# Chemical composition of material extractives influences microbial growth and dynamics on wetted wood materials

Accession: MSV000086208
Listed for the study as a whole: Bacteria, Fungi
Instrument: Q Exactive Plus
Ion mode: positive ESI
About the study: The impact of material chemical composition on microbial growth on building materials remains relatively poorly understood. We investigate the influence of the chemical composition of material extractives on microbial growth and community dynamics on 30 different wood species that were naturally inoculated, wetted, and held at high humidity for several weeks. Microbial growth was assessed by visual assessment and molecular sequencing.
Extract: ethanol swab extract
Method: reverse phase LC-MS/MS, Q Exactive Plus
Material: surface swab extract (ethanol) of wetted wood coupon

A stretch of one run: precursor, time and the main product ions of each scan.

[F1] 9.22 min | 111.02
Abundant: m/z 56.965	61.007	70.013	72.937	78.999	79.018	88.004
Less abundant: m/z 69.070	77.999	79.996	87.004	89.002	93.070	98.961
Low abundance: m/z 55.054	70.941	70.980	77.020	82.996	83.997	86.025	90.947	91.054	95.012	96.010	97.009	97.947

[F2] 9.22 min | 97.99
Abundant: m/z 56.050	56.965	72.937	81.070
Less abundant: m/z 71.049	74.900	77.998	79.054	87.004

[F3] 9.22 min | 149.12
Abundant: m/z 59.049	73.065
Less abundant: m/z 96.033	121.028	132.003
Low abundance: m/z 65.038	74.068	82.017	87.028	87.044	93.033	104.008	105.032	105.038	122.019	130.966	145.017

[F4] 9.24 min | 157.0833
Abundant: m/z 115.964	157.083
Less abundant: m/z 56.965	69.070	74.937	78.997
Low abundance: m/z 81.070	83.085	93.070	95.085	97.065	97.101	97.991	102.091	106.992	111.968	113.963	116.070	121.101	137.135	139.075	139.111

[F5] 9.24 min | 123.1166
Abundant: m/z 56.965	61.007	70.013	79.018
Low abundance: m/z 70.980	77.020	79.054	81.070	86.026	88.023	95.049	123.117

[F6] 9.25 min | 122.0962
Abundant: m/z 56.965	61.007	70.013	79.018
Less abundant: m/z 122.096
Low abundance: m/z 70.980	77.020	81.070	86.025	95.049

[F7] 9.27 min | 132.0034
Abundant: m/z 78.999	88.004	115.964	117.959
Less abundant: m/z 72.937	73.065	79.997	89.002	113.964
Low abundance: m/z 56.965	61.007	70.013	75.026	83.997	86.060	87.044	91.054	95.012	96.010	97.010	98.961	100.014	100.957	105.070	127.964	129.980

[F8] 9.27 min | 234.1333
Abundant: m/z 155.070	173.081	217.107
Less abundant: m/z 111.044
Low abundance: m/z 83.049	100.112	101.059	116.963	117.971	189.020	199.096	218.111

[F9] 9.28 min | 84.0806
Abundant: m/z 84.081
Less abundant: m/z 71.067

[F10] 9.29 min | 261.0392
Abundant: m/z 261.039
Less abundant: m/z 173.048	199.039	243.028
Low abundance: m/z 219.055

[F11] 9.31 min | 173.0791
Abundant: m/z 109.101	132.003	173.079
Less abundant: m/z 67.054	104.009	122.019	130.966	150.015
Low abundance: m/z 83.049	89.071	89.939	95.085	101.059	111.044	112.956	113.941	113.963	131.930	131.966	155.070

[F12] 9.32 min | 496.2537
Abundant: m/z 107.049	187.111
Less abundant: m/z 133.065	147.080
Low abundance: m/z 108.052	121.065	145.065	161.096	281.153

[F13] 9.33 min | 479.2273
Abundant: m/z 107.049
Less abundant: m/z 133.064	147.080	187.111
Low abundance: m/z 108.052	121.064	131.049	145.064	149.059	157.064	161.095	173.060

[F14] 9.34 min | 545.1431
Abundant: m/z 123.044	139.039	181.049
Less abundant: m/z 135.044	182.053	185.081	255.065	365.101
Low abundance: m/z 111.044	153.055	155.070	163.039	199.059	205.930	227.070	231.065	300.369	325.088	375.084	390.251	393.094	393.657	403.065	489.071

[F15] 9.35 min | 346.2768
Abundant: m/z 75.026	286.219
Less abundant: m/z 117.073	304.230
Low abundance: m/z 89.041	93.036	133.101	230.211	242.229	287.221

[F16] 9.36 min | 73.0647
Abundant: m/z 73.065
Less abundant: m/z 52.511	53.021	60.221	67.236

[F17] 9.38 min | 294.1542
Abundant: m/z 157.049
Less abundant: m/z 115.039	129.018
Low abundance: m/z 101.060	111.008	133.049	158.053	215.128

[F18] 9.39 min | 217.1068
Abundant: m/z 111.044	155.070	173.081	217.106
Less abundant: m/z 83.049
Low abundance: m/z 55.054	69.070	85.064	89.059	96.961	101.060	111.116	128.950	129.054	156.073	157.966	174.084	199.096

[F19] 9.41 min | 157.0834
Abundant: m/z 115.964	157.083
Less abundant: m/z 56.965	69.070	74.937
Low abundance: m/z 67.054	72.937	73.065	78.997	79.054	81.070	88.076	93.070	95.086	97.065	97.101	97.953	97.991	102.091	106.991	111.968	113.964	116.070	133.049	139.075	139.111

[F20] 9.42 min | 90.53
Abundant: m/z 56.965	72.081
Less abundant: m/z 65.038
Low abundance: m/z 70.012

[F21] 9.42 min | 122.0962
Abundant: m/z 56.965	61.007	70.013	79.018
Less abundant: m/z 122.096
Low abundance: m/z 70.980	77.020	81.070	86.026	88.023

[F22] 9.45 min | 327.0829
Abundant: m/z 98.984
Less abundant: m/z 75.026
Low abundance: m/z 59.049	85.963	162.795	320.168

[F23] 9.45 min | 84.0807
Abundant: m/z 84.081
Less abundant: m/z 56.050	57.014	59.070	71.993

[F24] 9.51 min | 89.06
Abundant: m/z 70.065	72.044	72.081
Less abundant: m/z 61.028	89.059

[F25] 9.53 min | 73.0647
Abundant: m/z 73.065
Less abundant: m/z 51.615	53.409	64.176	68.822

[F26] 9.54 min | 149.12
Abundant: m/z 59.049	73.065
Less abundant: m/z 105.033	121.028
Low abundance: m/z 65.038	74.068	87.027	87.044	93.033	96.033	105.038	130.966	132.003	145.016

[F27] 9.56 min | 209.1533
Abundant: m/z 84.960
Less abundant: m/z 59.049	125.986
Low abundance: m/z 55.018	71.049	73.065	83.049	85.963	93.070	95.085	99.044	99.080	109.101	133.101	135.081	149.060	153.091	164.957	173.132	177.055

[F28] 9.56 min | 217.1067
Abundant: m/z 111.044	155.070	173.081	217.106
Less abundant: m/z 83.049	101.060
Low abundance: m/z 55.054	67.054	69.070	89.059	111.116	127.075	156.073	157.966	199.096

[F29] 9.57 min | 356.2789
Abundant: m/z 161.096	176.119	177.091	249.184
Less abundant: m/z 118.077
Low abundance: m/z 133.064	159.081	160.125	175.112	177.124	193.123	225.915	250.189

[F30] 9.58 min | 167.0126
Abundant: m/z 84.960
Less abundant: m/z 73.065	111.020
Low abundance: m/z 59.049	89.059	107.085	108.961	121.101	124.956	125.964	125.986	126.972	142.967	149.023

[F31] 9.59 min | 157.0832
Abundant: m/z 115.964	157.083
Less abundant: m/z 56.965	74.937
Low abundance: m/z 57.070	59.049	69.070	73.064	78.997	81.070	83.086	88.075	89.881	93.069	95.085	97.064	97.953	97.991	102.091	106.992	111.080	113.963	116.070	121.101	139.075	139.111

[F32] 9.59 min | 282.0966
Abundant: m/z 237.039
Less abundant: m/z 150.027	193.050
Low abundance: m/z 89.060	149.023	151.028	194.793	238.042

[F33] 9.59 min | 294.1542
Abundant: m/z 157.049
Less abundant: m/z 115.039	129.018
Low abundance: m/z 101.059	111.007	133.050	139.002	158.053	171.138

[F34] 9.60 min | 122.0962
Abundant: m/z 56.965	61.007	70.013	79.018
Less abundant: m/z 122.096
Low abundance: m/z 70.980	77.020	81.070	86.026	88.023	95.049

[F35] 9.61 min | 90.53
Abundant: m/z 56.965	72.081
Less abundant: m/z 60.003	65.039	80.061

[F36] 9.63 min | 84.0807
Abundant: m/z 84.081
Less abundant: m/z 56.050

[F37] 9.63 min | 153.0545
Abundant: m/z 73.065	89.059	135.101
Less abundant: m/z 111.968	115.964	117.091	117.959	153.054
Low abundance: m/z 59.049	70.942	71.940	74.068	78.999	79.054	79.996	88.004	89.002	90.063	93.070	95.049	100.014	107.085	111.044	112.967	118.094	125.059	136.105	138.980

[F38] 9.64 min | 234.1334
Abundant: m/z 155.070	173.081	217.107
Less abundant: m/z 111.044
Low abundance: m/z 83.049	100.112	101.060	158.031	174.084	189.021	199.097	218.111

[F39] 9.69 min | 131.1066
Abundant: m/z 88.004	113.964	115.964
Less abundant: m/z 77.999	78.999	87.004
Low abundance: m/z 72.937	73.065	75.026	82.996	83.997	89.059	95.012	98.961	112.967	114.965	127.964	127.979

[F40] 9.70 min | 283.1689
Abundant: m/z 107.049	237.039
Less abundant: m/z 189.127	238.043
Low abundance: m/z 58.071	121.028	121.065	133.064	135.025	147.080	161.096	191.226	193.049	230.791	255.065

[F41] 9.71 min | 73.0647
Abundant: m/z 73.064
Less abundant: m/z 51.342	53.584	56.803	56.984	62.899	66.023	68.518

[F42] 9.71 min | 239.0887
Abundant: m/z 59.049	98.984	105.033	163.075	239.089
Low abundance: m/z 56.914	95.086	111.106	127.840	155.046

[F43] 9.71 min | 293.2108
Abundant: m/z 157.049
Less abundant: m/z 115.039	129.018
Low abundance: m/z 80.087	120.057	127.111	139.001	278.269

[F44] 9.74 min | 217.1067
Abundant: m/z 111.044	155.070	173.081	217.106
Less abundant: m/z 83.049	101.059
Low abundance: m/z 55.054	69.070	85.064	89.059	111.117	156.073	173.018	174.084	199.096

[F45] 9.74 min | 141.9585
Abundant: m/z 61.007	70.012	79.018
Low abundance: m/z 55.054	56.965	60.045	77.020	83.085	86.026	95.085	100.957

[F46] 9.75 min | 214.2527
Abundant: m/z 214.252
Less abundant: m/z 131.930	154.967
Low abundance: m/z 57.070	81.033	95.085	99.044	108.962	109.101	113.940	121.100	123.080	126.971	128.951	177.091	177.223	191.075

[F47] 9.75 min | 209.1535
Abundant: m/z 84.960
Less abundant: m/z 59.049	125.986
Low abundance: m/z 73.065	85.963	87.044	89.060	95.085	100.867	108.961	109.101	137.937	149.059	151.112	177.055	191.071

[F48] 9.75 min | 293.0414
Abundant: m/z 115.039	157.049
Less abundant: m/z 129.018
Low abundance: m/z 101.059	103.044	128.941	143.980	158.937	243.266	251.856

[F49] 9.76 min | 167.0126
Abundant: m/z 84.960
Less abundant: m/z 73.065	111.020	124.957	142.967
Low abundance: m/z 59.049	93.070	121.102	125.964	125.986	126.956	126.972	143.967	149.023	149.132

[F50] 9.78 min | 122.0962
Abundant: m/z 56.965	61.007	70.013	79.018
Less abundant: m/z 122.096
Low abundance: m/z 70.980	77.020	81.070	86.025

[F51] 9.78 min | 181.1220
Abundant: m/z 97.969	113.963
Less abundant: m/z 98.984	141.958
Low abundance: m/z 56.942	72.937	81.070	95.049	95.086	100.957	105.033	118.967	123.080	123.117	127.016	127.979
